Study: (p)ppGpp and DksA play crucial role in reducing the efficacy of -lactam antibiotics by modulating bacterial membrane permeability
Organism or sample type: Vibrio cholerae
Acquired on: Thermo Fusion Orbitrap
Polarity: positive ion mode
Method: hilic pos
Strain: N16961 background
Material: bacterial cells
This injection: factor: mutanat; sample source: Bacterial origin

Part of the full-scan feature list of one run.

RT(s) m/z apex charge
232 411.8103 2.7e4 -
232 219.0027 1.3e4 -
232 337.8777 1.3e4 -
232 550.0701 1.2e4 -
232 339.8751 1.1e4 -
232 545.6988 1.1e4 -
232 547.6960 1.1e4 -
232 474.9505 1.0e4 -
232 167.0677 9.6e3 -
232 251.2047 8.6e3 -
232 487.7403 8.5e3 -
232 140.0567 8.5e3 -
232 247.9712 8.1e3 -
232 485.7429 7.9e3 -
232 457.1093 7.5e3 -
232 135.0302 7.5e3 -
232 375.8336 6.9e3 -
232 627.1872 6.3e3 -
232 377.8309 6.0e3 -
232 267.1720 5.8e3 -
232 241.9478 5.7e3 -
232 217.1071 5.3e3 -
234 191.0096 3.5e4 -
234 397.8336 2.4e4 -
234 182.0785 1.9e4 -
234 248.0181 1.8e4 -
234 563.6699 1.1e4 -
234 197.1145 1.1e4 -
234 561.6728 1.1e4 -
234 637.6029 8.7e3 -
234 471.7662 7.8e3 -
234 543.7016 7.8e3 -
234 361.1394 7.4e3 -
234 436.1325 7.2e3 -
234 287.1112 6.9e3 -
234 440.8266 6.8e3 -
234 276.1554 6.7e3 -
234 417.8024 6.5e3 -
234 529.7249 5.7e3 -
234 549.6933 5.5e3 -
234 101.0962 5.4e3 -
235 268.1041 7.0e4 1
235 156.0516 1.3e4 -
235 505.1835 9.8e3 -
235 364.8968 7.8e3 -
235 379.9925 6.3e3 -
235 379.8625 5.7e3 -
235 695.5612 5.5e3 -
235 381.8597 5.3e3 -
237 323.0389 7.6e4 -
237 306.0599 7.6e4 1
237 153.0407 5.9e4 -
237 360.9948 4.7e4 -
237 81.0530 1.3e4 -
237 180.1495 1.2e4 -
237 215.1254 1.0e4 -
237 381.2174 8.7e3 -
237 345.0209 8.2e3 -
237 445.1202 7.5e3 -
237 325.0371 7.1e3 -
237 290.0861 7.0e3 -
237 635.6055 6.5e3 -
237 550.6288 6.1e3 -
237 639.6003 5.8e3 -
239 300.1377 2.9e4 -
239 485.2576 1.4e4 -
239 395.1422 1.1e4 -
239 274.1762 9.8e3 -
239 354.2259 8.1e3 -
239 99.0806 6.6e3 -
239 136.1050 6.2e3 -
241 282.2217 1.0e4 -
241 81.0449 6.8e3 -
241 427.3784 6.7e3 -
241 127.1231 6.7e3 -
241 357.2401 5.8e3 -
241 434.3127 5.6e3 -
241 141.9128 5.4e3 -
243 863.5672 1.1e4 -
243 882.4994 1.1e4 -
243 435.6451 7.3e3 -
243 134.0635 6.4e3 -
243 236.9153 5.9e3 -
243 312.9254 5.8e3 -
243 133.0860 5.6e3 -
243 850.5511 5.5e3 -
244 291.2166 4.4e4 -
244 123.0792 4.2e4 -
244 320.7167 4.1e4 -
244 116.8910 1.8e4 -
244 340.6855 1.4e4 -
244 414.6180 1.3e4 -
244 271.8059 8.8e3 -
244 220.9015 8.7e3 -
244 908.3841 8.2e3 -
244 502.2437 8.1e3 -
244 194.1387 7.7e3 -
244 402.8320 7.7e3 -
244 368.2415 7.3e3 -
244 331.1977 7.0e3 -
244 298.7258 6.6e3 -
244 323.2986 6.4e3 -
244 522.5976 5.5e3 -
244 95.0605 5.3e3 -
246 260.7609 5.5e4 -
246 396.6466 2.5e4 -
246 121.0397 2.4e4 -
246 188.8252 2.0e4 -
246 845.5960 1.4e4 -
246 866.5253 1.4e4 -
246 864.5279 1.4e4 -
246 681.4836 1.4e4 -
246 170.8544 1.3e4 -
246 684.2030 1.1e4 -
246 345.7385 1.1e4 -
246 906.3868 8.4e3 -
246 848.5542 6.7e3 -
246 124.0870 6.5e3 -
246 569.5334 6.3e3 -
246 189.8900 6.1e3 -
246 922.3609 6.1e3 -
246 273.1673 5.5e3 -
246 890.4124 5.4e3 -
246 869.4834 5.4e3 -
248 114.8939 5.5e4 -
248 338.6880 4.0e4 -
248 247.0938 2.5e4 -
248 254.9668 2.2e4 -
248 361.7124 1.3e4 -
248 174.1277 1.3e4 -
248 820.6722 1.1e4 -
248 359.2290 1.0e4 -
248 885.4576 1.0e4 -
248 380.6725 9.6e3 -
248 878.5049 7.8e3 -
248 309.2466 7.4e3 -
248 927.3165 7.4e3 -
248 266.7530 6.7e3 -
248 330.8970 6.5e3 -
248 372.6584 6.1e3 -
248 611.1848 5.7e3 -
248 870.5199 5.7e3 -
250 94.0653 2.7e4 -
250 318.7195 2.7e4 -
250 412.6207 2.5e4 -
250 83.0605 2.1e4 -
250 96.9219 2.1e4 -
250 287.7799 2.0e4 -
250 289.7772 1.7e4 -
250 378.6753 1.3e4 -
250 298.0969 1.3e4 -
250 328.8994 1.2e4 -
250 887.4549 1.2e4 -
250 324.7114 8.2e3 -
250 884.4966 8.0e3 -
250 903.4290 7.8e3 -
250 511.5750 7.7e3 -
250 530.5351 7.6e3 -
250 404.8294 7.1e3 -
250 450.6108 6.7e3 -
250 382.6700 6.5e3 -
250 784.8049 6.5e3 -
250 322.1802 6.2e3 -
250 268.8314 6.1e3 -
250 349.7332 5.9e3 -
250 419.6711 5.8e3 -
250 487.2876 5.7e3 -
250 587.5049 5.6e3 -
250 871.4812 5.2e3 -
251 262.7580 6.2e4 -
251 138.0662 6.0e4 -
251 250.2013 6.0e4 -
251 282.0487 5.4e4 1
251 334.6934 4.1e4 -
251 264.7554 2.7e4 -
251 322.7140 2.4e4 -
251 345.2133 1.7e4 -
251 392.6520 1.7e4 -
251 252.1887 1.5e4 -
251 347.7358 1.4e4 -
251 101.0598 1.3e4 -
251 304.7427 1.1e4 -
251 901.4316 1.0e4 -
251 862.5308 9.8e3 -
251 857.5757 9.8e3 -
251 365.7072 9.4e3 -
251 361.2082 9.3e3 -
251 266.0748 7.6e3 -
251 238.9928 7.5e3 -
251 526.5406 7.3e3 -
251 306.7399 7.1e3 -
251 222.7960 6.3e3 -
251 142.0350 6.2e3 -
251 889.4522 6.2e3 -
251 855.5785 6.1e3 -
251 929.3135 6.0e3 -
251 269.2112 6.0e3 -
251 924.3581 5.4e3 -
251 388.8554 5.4e3 -
251 388.3423 5.3e3 -
